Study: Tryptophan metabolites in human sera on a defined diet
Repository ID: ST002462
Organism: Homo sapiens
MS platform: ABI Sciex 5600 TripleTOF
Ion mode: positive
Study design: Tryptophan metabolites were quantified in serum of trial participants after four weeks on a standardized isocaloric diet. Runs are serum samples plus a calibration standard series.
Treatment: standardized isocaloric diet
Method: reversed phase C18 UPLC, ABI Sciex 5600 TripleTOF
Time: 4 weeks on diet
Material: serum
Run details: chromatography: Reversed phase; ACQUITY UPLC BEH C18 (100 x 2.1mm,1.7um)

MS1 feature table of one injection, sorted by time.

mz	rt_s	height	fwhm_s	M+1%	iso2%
55.012	1021	2.8e2	16	-	-
373.321	1021	2.5e2	32	-	-
239.116	1021	2.4e2	25	-	-
199.116	1021	2.0e2	23	-	-
130.062	1021	1.9e2	23	-	-
84.966	1021	1.4e2	21	-	-
188.073	1021	1.4e2	21	-	-
171.117	1021	1.3e2	23	-	-
94.073	1021	1.1e2	37	-	-
53.847	1021	1.0e2	23	-	-
70.996	1021	9.8e1	21	-	-
229.168	1021	8.8e1	23	-	-
157.100	1021	6.8e1	21	-	-
217.129	1024	9.8e2	21	-	-
357.191	1024	9.6e2	62	-	-
124.097	1024	9.3e2	16	-	-
186.078	1024	8.4e2	21	-	-
108.090	1024	7.4e2	30	-	-
429.373	1024	6.5e2	21	39	-
305.193	1024	6.5e2	94	-	-
332.155	1024	6.3e2	23	-	-
173.097	1024	6.1e2	14	-	-
114.101	1024	5.6e2	14	-	-
124.976	1024	5.2e2	32	-	-
98.969	1024	5.1e2	30	-	-
317.145	1024	5.0e2	21	-	-
241.280	1024	5.0e2	14	-	-
136.125	1024	4.8e2	30	-	-
369.396	1024	4.4e2	9	-	-
431.296	1024	4.3e2	14	-	-
100.965	1024	4.3e2	14	-	-
151.129	1024	3.9e2	11	-	-
352.362	1024	3.9e2	25	-	-
158.977	1024	3.7e2	14	-	-
150.143	1024	3.7e2	39	-	-
242.314	1024	3.2e2	9	-	-
118.096	1024	3.1e2	16	-	-
115.973	1024	3.0e2	16	-	-
139.125	1024	3.0e2	14	-	-
374.350	1024	3.0e2	28	-	-
109.110	1024	3.0e2	14	-	-
342.320	1024	2.9e2	16	-	-
215.150	1024	2.8e2	21	-	-
279.126	1024	2.6e2	83	-	-
164.160	1024	2.3e2	14	-	-
185.135	1024	2.3e2	21	-	-
482.468	1024	2.3e2	9	-	-
293.676	1024	2.2e2	21	-	-
96.968	1024	2.2e2	16	-	-
102.136	1024	2.1e2	16	-	-
121.039	1024	2.0e2	14	-	-
226.205	1024	1.9e2	23	-	-
471.283	1024	1.7e2	30	-	-
158.168	1024	1.6e2	21	-	-
193.143	1024	1.6e2	11	-	-
115.104	1024	1.5e2	21	-	-
351.222	1024	1.4e2	21	-	-
185.172	1024	1.4e2	14	-	-
309.203	1024	1.4e2	16	-	-
211.191	1024	1.4e2	30	-	-
155.122	1024	1.3e2	18	-	-
268.135	1024	1.3e2	23	-	-
140.001	1024	1.2e2	16	-	-
97.961	1024	9.3e1	16	-	-
352.259	1026	1.2e3	11	-	-
67.033	1026	9.2e2	28	-	-
167.051	1026	9.2e2	23	-	-
169.139	1026	3.2e2	11	-	-
355.260	1026	1.7e2	23	-	-
419.295	1026	1.6e2	21	-	-
99.977	1026	1.3e2	23	-	-
138.990	1026	8.8e1	18	-	-
61.011	1026	7.8e1	21	-	-
309.316	1030	9.7e2	16	-	-
291.302	1030	7.3e2	16	24	-
401.351	1030	2.1e2	32	-	-
463.434	1030	1.4e2	14	-	-
482.320	1030	1.4e2	14	-	-
365.242	1030	1.3e2	12	-	-
463.345	1030	1.1e2	12	-	-
277.209	1030	1.0e2	18	-	-
481.315	1033	2.4e2	23	-	-
251.155	1033	1.5e2	23	-	-
235.195	1033	1.5e2	25	-	-
220.014	1033	1.3e2	16	-	-
405.326	1033	1.2e2	39	-	-
326.419	1033	1.2e2	28	-	-
450.421	1033	1.2e2	18	-	-
311.217	1033	1.1e2	21	-	-
395.213	1033	9.0e1	18	-	-
213.208	1033	8.8e1	21	-	-
168.054	1033	8.8e1	16	-	-
241.206	1033	8.6e1	23	-	-
407.331	1033	7.8e1	12	-	-
271.145	1033	7.8e1	21	-	-
412.009	1035	4.5e2	30	37	-
293.174	1035	3.7e2	39	-	-
303.268	1035	3.3e2	18	-	-
313.311	1035	3.3e2	9	-	-
375.334	1035	3.0e2	28	-	-
357.322	1035	2.5e2	14	-	-
473.412	1035	1.6e2	16	-	-
310.350	1035	1.6e2	14	-	-
334.150	1035	1.5e2	28	-	-
239.265	1035	1.1e2	14	-	-
367.219	1035	1.0e2	14	-	-
433.236	1035	1.0e2	9	-	-
451.215	1035	8.3e1	21	-	-
283.141	1037	3.6e2	18	-	-
317.188	1037	2.9e2	11	-	-
321.160	1037	2.6e2	9	-	-
395.370	1037	2.0e2	16	-	-
359.183	1037	1.3e2	14	-	-
278.244	1037	1.2e2	18	-	-
226.976	1037	6.7e1	18	-	-
351.293	1040	7.2e2	11	-	-
285.158	1040	7.1e2	25	-	-
237.138	1040	1.1e2	25	-	-
461.382	1042	5.5e2	11	-	-
469.375	1042	4.5e2	14	-	-
286.161	1042	3.0e2	16	-	-
439.397	1042	2.6e2	9	-	-
425.188	1042	1.9e2	14	-	-
301.288	1047	7.0e2	14	54	-
212.224	1047	6.6e2	14	-	-
286.967	1047	3.5e2	14	-	-
306.304	1047	2.4e2	11	-	-
149.147	1047	2.3e2	18	-	-
226.242	1049	1.0e3	16	-	-
311.272	1049	9.9e2	9	-	-
163.165	1049	7.4e2	14	-	-
240.259	1049	6.9e2	12	-	-
184.190	1049	6.0e2	14	-	-
128.119	1049	5.7e2	12	-	-
289.329	1049	5.2e2	14	-	-
151.163	1049	4.8e2	14	-	-
170.171	1049	4.6e2	14	-	-
135.129	1049	4.5e2	14	-	-
340.243	1049	4.2e2	11	-	-
286.130	1049	3.5e2	14	-	-
285.367	1049	3.3e2	12	-	-
137.144	1049	3.2e2	14	-	-
123.128	1049	3.2e2	16	-	-
156.153	1049	3.1e2	12	-	-
97.108	1049	3.0e2	16	-	-
165.180	1049	2.8e2	14	-	-
195.195	1049	2.7e2	16	-	-
287.317	1049	2.7e2	14	-	-
109.111	1049	2.6e2	14	-	-
142.136	1049	2.6e2	16	-	-
191.200	1049	1.9e2	11	-	-
160.632	1051	7.9e2	9	-	-
198.206	1051	7.3e2	14	-	-
366.277	1051	6.8e2	21	-	-
409.342	1051	5.1e2	18	-	-
161.134	1051	4.0e2	16	-	-
292.297	1051	3.5e2	16	-	-
111.125	1051	2.3e2	16	-	-
351.338	1051	2.2e2	23	-	-
167.161	1051	1.9e2	11	-	-
352.220	1051	1.4e2	16	-	-
81.076	1051	1.1e2	14	-	-
270.311	1053	6.0e2	18	-	-
496.396	1053	4.0e2	11	-	-
287.180	1053	3.0e2	14	-	-
95.093	1053	2.7e2	14	-	-
281.204	1053	2.1e2	11	-	-
263.268	1053	1.2e2	16	-	-
219.235	1056	9.7e2	9	-	-
214.204	1056	4.1e2	16	-	-
401.389	1056	1.9e2	11	-	-
199.191	1056	1.9e2	23	-	-
181.178	1056	1.1e2	25	-	-
394.343	1058	1.1e3	14	-	-
108.090	1058	7.6e2	14	-	-
261.177	1058	7.1e2	41	-	-
80.055	1058	6.3e2	14	-	-
195.123	1058	4.0e2	16	-	-
126.972	1058	2.4e2	14	-	-
118.097	1058	1.6e2	14	-	-
115.974	1058	1.5e2	14	-	-
226.206	1058	1.5e2	16	-	-
91.061	1058	1.4e2	11	-	-
358.196	1058	1.2e2	21	-	-
433.384	1060	2.4e2	41	-	-
301.111	1060	9.9e1	21	-	-
239.263	1063	2.3e2	14	-	-
373.319	1063	1.4e2	11	-	-
420.369	1063	1.4e2	18	-	-
343.830	1063	1.2e2	16	-	-
193.143	1063	1.1e2	14	-	-
429.374	1065	6.6e2	16	44	-
271.294	1065	2.5e2	11	-	-
447.402	1065	1.7e2	11	-	-
431.403	1065	1.4e2	9	-	-
199.115	1065	1.3e2	25	-	-
297.276	1065	9.4e1	11	-	-
403.371	1067	3.2e2	16	-	-
384.255	1067	2.7e2	14	-	-
294.238	1067	2.2e2	18	-	-
